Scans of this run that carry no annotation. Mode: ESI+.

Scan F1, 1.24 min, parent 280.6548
    123.0861(22)
    148.0789(30)
    149.0622(22)
    150.0129(32)
    151.0903(22)
    153.0734(101)
    154.0667(21)
    168.0426(26)
    180.0370(1000)
    181.0502(71)
    182.0649(132)
    230.0923(25)
    245.1142(36)
    249.0628(45)
    252.1433(50)
    263.1468(52)

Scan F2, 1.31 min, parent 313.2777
    115.1431(314)
    121.0427(252)
    123.0754(689)
    137.1266(346)
    149.0871(265)
    159.1113(264)
    161.1208(196)
    163.1467(200)
    169.1156(183)
    170.0962(202)
    173.0843(288)
    187.0938(492)
    191.0220(212)
    237.2335(880)
    251.9646(350)
    253.1586(351)
    253.7408(206)
    256.1769(203)
    257.2355(494)
    266.0172(443)
    267.2600(448)
    267.9324(288)
    268.1341(222)
    271.8799(418)
    277.1348(505)
    278.0691(219)
    279.3313(292)
    280.1846(372)
    281.0843(266)
    284.0226(283)
    292.3062(198)
    293.1654(561)
    294.1392(529)
    295.0479(1000)
    296.0991(473)
    296.9772(289)

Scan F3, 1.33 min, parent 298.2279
    148.0512(28)
    153.0540(44)
    180.0558(618)
    182.0580(57)
    252.1103(36)
    278.1418(26)
    279.0243(21)
    280.0541(1000)
    280.9065(32)
    281.1404(25)

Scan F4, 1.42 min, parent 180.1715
    116.9281(95)
    117.9839(118)
    120.0523(225)
    145.0799(37)
    149.9897(123)
    153.1315(132)
    158.8414(448)
    160.0204(502)
    162.9506(1000)
    163.1355(202)
    163.9918(97)
    165.9581(36)

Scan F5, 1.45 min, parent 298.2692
    148.0031(24)
    153.0896(31)
    180.0393(570)
    181.0518(48)
    182.0371(48)
    186.0075(24)
    280.0544(1000)
    281.1209(81)

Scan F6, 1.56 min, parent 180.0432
    116.9279(53)
    119.1144(25)
    132.9907(115)
    137.9569(66)
    148.1151(79)
    148.9908(97)
    153.0183(296)
    153.9904(224)
    158.9586(188)
    159.9283(198)
    160.9529(70)
    163.0414(1000)

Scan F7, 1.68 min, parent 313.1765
    121.1470(250)
    122.1174(577)
    142.1472(254)
    145.0606(398)
    149.0641(530)
    172.2082(473)
    183.0507(276)
    187.0238(604)
    191.0833(274)
    200.1488(330)
    202.0531(283)
    219.1758(974)
    237.0828(496)
    238.1469(280)
    249.0844(292)
    251.8248(567)
    252.8829(311)
    253.2764(266)
    253.9821(396)
    254.9941(345)
    257.1696(723)
    267.0844(413)
    268.1425(349)
    269.7106(464)
    271.2808(206)
    277.0923(428)
    279.0369(218)
    281.0324(443)
    293.2634(790)
    293.8715(226)
    294.0652(713)
    295.0281(656)
    295.1807(208)
    296.2196(1000)
    296.9315(385)
    299.2091(238)

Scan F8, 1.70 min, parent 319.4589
    151.0362(252)
    161.0219(235)
    161.9736(340)
    188.9875(141)
    190.0320(208)
    191.9512(408)
    205.8338(74)
    211.1178(109)
    212.0845(109)
    217.0459(236)
    218.2726(83)
    231.1493(465)
    240.0532(105)
    241.0781(85)
    249.0903(524)
    252.9905(102)
    255.0881(126)
    257.0204(203)
    257.8968(103)
    265.1089(145)
    267.1220(156)
    272.1437(173)
    283.0728(594)
    283.9977(137)
    287.0906(97)
    288.0669(143)
    290.0648(870)
    291.9138(105)
    299.8030(80)
    300.2394(244)
    301.1096(1000)
    301.2911(109)
    302.0529(277)
    303.2209(130)
    304.1781(73)
    305.3058(75)

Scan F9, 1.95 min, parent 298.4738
    148.0504(29)
    180.0385(493)
    181.0389(62)
    182.0888(28)
    253.1201(21)
    279.2380(69)
    280.0569(1000)
    281.0860(101)

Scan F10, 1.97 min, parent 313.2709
    109.1190(504)
    110.1490(233)
    133.1071(185)
    137.1170(205)
    139.1070(164)
    157.0530(262)
    165.0855(376)
    172.0287(273)
    203.1782(165)
    204.9291(159)
    209.1470(167)
    213.1761(194)
    219.1780(280)
    235.0844(164)
    237.1693(322)
    239.1156(171)
    248.0218(248)
    251.1718(401)
    251.8480(195)
    257.0224(414)
    257.3237(205)
    264.1957(494)
    266.2471(459)
    267.0729(240)
    268.9907(173)
    269.8185(186)
    277.0294(324)
    281.2192(192)
    283.1100(349)
    284.0220(248)
    285.1787(162)
    293.2610(464)
    294.1647(336)
    295.2289(613)
    296.3023(1000)
    297.1364(408)

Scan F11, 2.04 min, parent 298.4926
    148.0316(22)
    153.0484(36)
    180.0634(517)
    181.0989(63)
    182.0403(32)
    262.1285(21)
    279.0184(42)
    280.0453(1000)
    281.0181(127)

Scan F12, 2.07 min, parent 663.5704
    419.7720(43)
    491.3045(36)
    495.2170(348)
    496.1977(239)
    497.1185(38)
    528.0583(61)
    530.7413(43)
    549.1156(34)
    551.2767(1000)
    551.7627(48)
    552.2065(375)
    553.3770(57)
    570.0033(40)
    571.8799(52)
    572.8793(49)
    584.6173(47)
    597.9441(33)
    601.7319(34)
    602.7098(38)
    605.5120(36)
    607.2948(963)
    607.6549(59)
    608.3843(336)
    609.2772(35)
    609.9193(68)
    615.1000(47)
    615.8764(38)
    616.7739(68)
    617.3203(49)
    626.7370(46)
    644.0231(37)
    644.9319(113)
    645.7700(73)
    652.2651(36)
    659.4494(51)
    660.1796(36)

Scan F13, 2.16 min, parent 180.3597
    117.1313(560)
    118.1420(40)
    140.0111(57)
    149.1765(112)
    152.9907(174)
    155.9278(111)
    158.9290(191)
    160.9204(1000)
    162.0838(166)
    162.8077(288)
    163.0757(825)
    164.0220(639)
    178.8338(117)

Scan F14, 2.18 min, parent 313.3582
    103.0735(273)
    105.1015(560)
    123.1371(914)
    152.8968(252)
    161.1652(300)
    165.0220(218)
    172.2066(722)
    177.2156(324)
    191.9906(315)
    195.2427(311)
    207.0191(381)
    232.9906(207)
    234.9592(210)
    237.2131(430)
    239.0219(304)
    241.7845(194)
    248.9749(598)
    250.9064(658)
    251.9935(191)
    253.7448(211)
    254.8715(349)
    256.0442(243)
    268.1963(267)
    269.1471(389)
    270.8344(499)
    275.0619(500)
    277.3428(248)
    278.0289(220)
    288.7721(257)
    293.7404(285)
    294.0910(1000)
    294.8755(226)
    295.1696(989)
    296.0799(403)
    297.0999(296)
    298.3299(199)

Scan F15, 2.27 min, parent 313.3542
    109.1411(259)
    123.0828(570)
    125.0535(116)
    173.0888(461)
    175.2095(137)
    177.1468(117)
    191.9906(114)
    196.8139(180)
    209.2109(181)
    218.1464(113)
    219.1783(133)
    226.0202(143)
    226.2486(108)
    230.9911(115)
    237.1581(425)
    238.1783(131)
    239.1196(277)
    247.3031(195)
    249.1380(130)
    252.8384(129)
    253.9281(225)
    254.1727(209)
    254.8960(112)
    257.2735(442)
    267.0728(315)
    269.7532(191)
    270.1186(185)
    277.2777(130)
    281.1155(268)
    282.0527(178)
    291.1312(232)
    293.6793(148)
    295.0847(973)
    296.2441(976)
    297.1057(1000)

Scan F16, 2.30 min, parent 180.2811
    117.0587(571)
    120.1416(237)
    132.9573(99)
    133.1594(29)
    135.8924(37)
    144.9288(101)
    155.8955(92)
    158.9284(365)
    159.8802(169)
    160.1869(45)
    160.9351(337)
    161.8326(81)
    163.0354(1000)
    163.8607(38)

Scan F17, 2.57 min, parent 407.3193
    115.0981(48)
    177.1889(153)
    189.1560(45)
    196.9802(46)
    198.9241(94)
    200.9669(84)
    210.9612(53)
    211.2151(63)
    231.1063(154)
    265.9927(75)
    268.9704(56)
    271.2092(52)
    274.0530(53)
    281.1492(44)
    289.0845(59)
    289.8342(47)
    295.2546(43)
    304.1782(46)
    310.1851(52)
    334.0798(62)
    346.8395(56)
    357.0893(71)
    361.2487(90)
    363.1536(49)
    370.1039(46)
    372.1286(46)
    379.2662(122)
    380.0567(50)
    387.8899(96)
    388.1657(63)
    388.7492(71)
    389.0831(1000)
    389.2705(83)
    390.1199(384)
    390.8622(85)
    391.2307(321)

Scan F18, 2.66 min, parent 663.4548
    495.1962(284)
    496.2041(148)
    497.1678(69)
    533.5220(36)
    550.8020(44)
    551.2598(997)
    552.3090(377)
    554.1261(59)
    561.6758(40)
    564.9281(51)
    566.3440(36)
    595.0775(37)
    600.9791(37)
    601.3049(71)
    601.7527(47)
    602.8010(93)
    604.0975(48)
    604.6315(45)
    607.3253(1000)
    608.2228(371)
    608.4203(101)
    615.8597(131)
    616.3434(43)
    617.1591(40)
    617.4973(53)
    617.9708(59)
    618.8016(43)
    628.0883(35)
    634.2454(35)
    642.0345(37)
    643.3220(56)
    643.7849(36)
    644.1199(119)
    644.5342(60)
    645.5231(110)
    647.0539(48)

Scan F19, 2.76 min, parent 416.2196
    154.0729(122)
    155.0893(68)
    170.0741(41)
    172.0664(137)
    176.0218(33)
    227.0987(110)
    228.1044(401)
    232.1156(52)
    245.1173(1000)
    246.1259(94)
    269.9597(78)
    285.1443(47)
    288.9288(31)
    291.0844(32)
    296.1192(57)
    304.2730(57)
    306.9282(30)
    309.9601(40)
    310.1801(64)
    316.0757(32)
    317.0268(31)
    332.1525(43)
    360.0871(129)
    361.1364(32)
    369.9854(86)
    370.2634(35)
    371.0530(44)
    371.8338(36)
    387.1145(33)
    393.9064(30)
    394.7542(39)
    396.2653(268)
    397.1157(222)
    397.3327(138)
    398.1264(96)
    414.2093(34)

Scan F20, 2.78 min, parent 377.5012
    130.1125(52)
    149.0618(54)
    155.0667(202)
    157.0615(306)
    159.1329(221)
    171.1242(246)
    197.0500(117)
    209.0721(56)
    223.0498(49)
    226.1467(94)
    241.2220(91)
    244.2614(56)
    245.9597(47)
    249.1268(113)
    251.1395(1000)
    252.1734(85)
    253.1086(100)
    296.2133(59)
    304.1227(58)
    305.1809(62)
    308.1554(79)
    329.9673(77)
    330.9908(63)
    341.3039(90)
    347.8207(86)
    347.9683(50)
    350.0480(89)
    357.9380(48)
    359.0148(68)
    359.3856(53)
    359.8975(84)
    360.1043(56)
    361.1864(285)
    362.8991(60)
    364.3734(52)
    365.7405(65)

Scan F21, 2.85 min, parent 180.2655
    117.1558(184)
    118.9895(30)
    119.9848(89)
    137.9906(99)
    149.9871(48)
    153.0054(174)
    158.8654(38)
    159.8583(161)
    160.9426(60)
    163.0870(1000)

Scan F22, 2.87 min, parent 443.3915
    154.1088(99)
    199.0661(269)
    227.1238(69)
    228.0609(407)
    229.0865(48)
    245.1338(1000)
    246.1268(80)
    265.9572(78)
    269.0218(80)
    283.0533(48)
    310.0789(95)
    312.0766(156)
    325.0534(53)
    330.2404(50)
    336.0777(51)
    370.0958(53)
    379.8951(67)
    383.6597(52)
    385.1694(80)
    386.2721(58)
    388.3021(53)
    406.7121(98)
    409.3355(85)
    413.8273(82)
    416.1723(71)
    418.9943(75)
    424.1057(69)
    424.3727(74)
    424.8902(78)
    425.1820(408)
    425.4734(74)
    425.8219(57)
    426.3230(183)
    426.7059(132)
    427.1967(134)
    430.9288(68)

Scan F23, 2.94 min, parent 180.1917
    116.9548(171)
    122.9045(64)
    131.9906(43)
    145.0839(29)
    150.1469(91)
    152.9286(25)
    159.9513(252)
    160.9763(56)
    161.9343(58)
    163.0392(1000)
    164.0208(40)

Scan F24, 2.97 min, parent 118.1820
    107.8915(1000)

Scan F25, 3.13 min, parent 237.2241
    118.0385(1000)
    150.0175(76)
    162.0657(24)
    177.0252(117)
    194.9936(180)
    206.9896(21)
    217.1194(31)
    218.9985(49)
    230.8664(21)

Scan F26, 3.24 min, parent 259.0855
    101.9595(149)
    103.0686(238)
    129.0158(256)
    143.1212(226)
    160.0530(211)
    173.0278(540)
    173.9365(1000)
    175.0292(165)
    179.1468(271)
    181.0217(327)
    185.9957(164)
    187.0123(295)
    187.8342(187)
    199.2090(114)
    203.0587(105)
    212.0395(174)
    215.1467(165)
    218.9904(119)
    222.8657(319)
    226.1157(90)
    228.1475(215)
    230.0528(153)
    230.7978(483)
    231.1652(178)
    235.8513(299)
    239.0572(693)
    239.9663(102)
    240.2697(294)
    241.0301(118)
    241.7764(260)
    242.0691(197)
    244.0213(109)
    248.8656(92)
    249.2421(110)
    256.9384(131)

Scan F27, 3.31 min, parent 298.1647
    153.0416(60)
    180.0452(477)
    180.9771(21)
    182.0425(60)
    252.1631(32)
    278.0909(30)
    280.0510(1000)
    281.0544(104)

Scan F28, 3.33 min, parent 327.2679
    115.1467(173)
    133.1400(1000)
    149.0843(134)
    159.8339(172)
    177.0158(272)
    201.9594(242)
    221.0986(372)
    223.8027(135)
    227.9906(233)
    239.1217(469)
    246.8410(143)
    249.1310(166)
    265.1469(387)
    280.9419(275)
    282.2642(172)
    282.9486(359)
    283.1725(276)
    285.9294(166)
    290.8884(305)
    291.1695(145)
    293.0369(289)
    296.0684(379)
    297.9892(185)
    300.0530(384)
    307.9420(293)
    308.2643(502)
    308.8123(299)
    309.0279(423)
    309.7135(165)
    310.2605(220)
    310.8711(207)
    311.0776(779)
    313.7095(210)
    315.8968(140)
    318.7722(570)
    321.3968(206)

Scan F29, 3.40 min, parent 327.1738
    117.1456(113)
    133.0402(285)
    147.1156(99)
    165.0607(213)
    176.8727(109)
    177.1396(131)
    178.9594(137)
    182.1271(219)
    200.9195(367)
    207.1732(103)
    211.1470(103)
    221.0330(255)
    228.9594(127)
    234.8344(137)
    242.0291(101)
    242.2173(92)
    251.0749(113)
    253.0718(159)
    263.9284(128)
    267.0773(249)
    269.1377(194)
    273.0625(95)
    280.1779(180)
    281.9221(199)
    283.1440(1000)
    286.8030(127)
    289.9904(113)
    290.9965(195)
    293.0449(106)
    299.9317(106)
    308.1587(268)
    309.1074(542)
    309.9914(403)
    311.1066(826)
    311.2812(92)
    311.9089(92)

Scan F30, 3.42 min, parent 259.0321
    100.1155(344)
    103.0217(212)
    112.0872(211)
    117.0840(204)
    144.1512(1000)
    152.9280(267)
    160.8967(227)
    172.0061(274)
    173.1436(209)
    174.0079(777)
    185.1154(403)
    185.8340(178)
    187.0750(191)
    195.1153(395)
    199.0221(223)
    201.1781(484)
    204.9607(273)
    207.1068(156)
    212.8393(195)
    213.1212(193)
    214.0480(477)
    220.9230(438)
    221.0561(158)
    223.0787(499)
    225.1432(292)
    229.0238(176)
    230.9323(626)
    235.7967(419)
    238.9477(611)
    239.0744(183)
    239.7703(326)
    240.1928(818)
    241.0058(977)
    244.1780(367)
    255.2099(231)
    257.1520(169)

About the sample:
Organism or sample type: Fungi
Instrument: amaZon X
Preparation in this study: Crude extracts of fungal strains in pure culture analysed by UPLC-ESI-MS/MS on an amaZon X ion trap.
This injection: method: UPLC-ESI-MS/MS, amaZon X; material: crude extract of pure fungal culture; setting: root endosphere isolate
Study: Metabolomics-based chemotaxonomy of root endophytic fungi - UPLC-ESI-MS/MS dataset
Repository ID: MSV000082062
